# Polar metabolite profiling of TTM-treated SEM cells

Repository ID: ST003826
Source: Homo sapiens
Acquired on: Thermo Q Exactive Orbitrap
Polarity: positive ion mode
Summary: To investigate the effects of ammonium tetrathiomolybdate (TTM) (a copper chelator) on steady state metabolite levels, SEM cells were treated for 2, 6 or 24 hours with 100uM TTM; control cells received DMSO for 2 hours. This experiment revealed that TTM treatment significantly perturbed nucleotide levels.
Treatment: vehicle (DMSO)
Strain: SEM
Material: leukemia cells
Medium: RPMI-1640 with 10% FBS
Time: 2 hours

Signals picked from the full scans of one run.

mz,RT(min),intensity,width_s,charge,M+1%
186.090,3.25,2.3e6,31,-,-
207.074,3.25,1.6e6,16,-,-
343.131,3.25,1.6e6,14,1,18
289.066,3.25,1.1e6,21,-,-
167.082,3.27,2.1e7,30,1,8
149.071,3.27,9.3e6,28,1,8
127.087,3.27,5.8e6,6,-,-
193.078,3.27,2.3e6,15,1,18
377.164,3.27,1.5e6,16,1,19
139.087,3.29,5.2e6,17,-,-
185.084,3.29,2.7e6,28,-,-
185.086,3.29,2.4e6,24,-,-
120.069,3.31,1.5e6,17,-,-
487.006,3.31,1.3e6,23,1,20
879.883,3.31,1.1e6,16,-,-
232.155,3.33,6.1e6,20,-,-
221.093,3.33,2.1e6,21,1,19
880.878,3.33,1.1e6,17,1,32
467.912,3.33,1.0e6,24,-,-
95.061,3.34,5.9e6,5,1,6
257.114,3.34,1.5e6,23,-,-
113.067,3.34,1.1e6,9,-,-
83.061,3.36,3.4e6,32,-,-
113.071,3.38,2.0e8,14,1,6
466.909,3.38,5.6e6,24,-,-
170.082,3.38,3.2e6,29,-,-
878.880,3.38,3.0e6,17,-,-
239.103,3.38,1.7e6,29,1,17
127.087,3.40,1.4e7,11,1,7
95.061,3.40,6.1e6,7,1,6
99.056,3.40,4.7e6,5,-,-
873.924,3.40,3.8e6,17,1,44
122.097,3.40,2.2e6,56,-,-
114.068,3.40,1.6e6,13,-,-
468.905,3.42,1.2e6,23,1,23
113.068,3.44,9.9e5,15,-,-
450.935,3.46,1.5e7,21,1,17
137.071,3.46,5.3e6,16,-,-
474.011,3.46,4.4e6,26,1,18
81.045,3.46,1.8e6,18,-,-
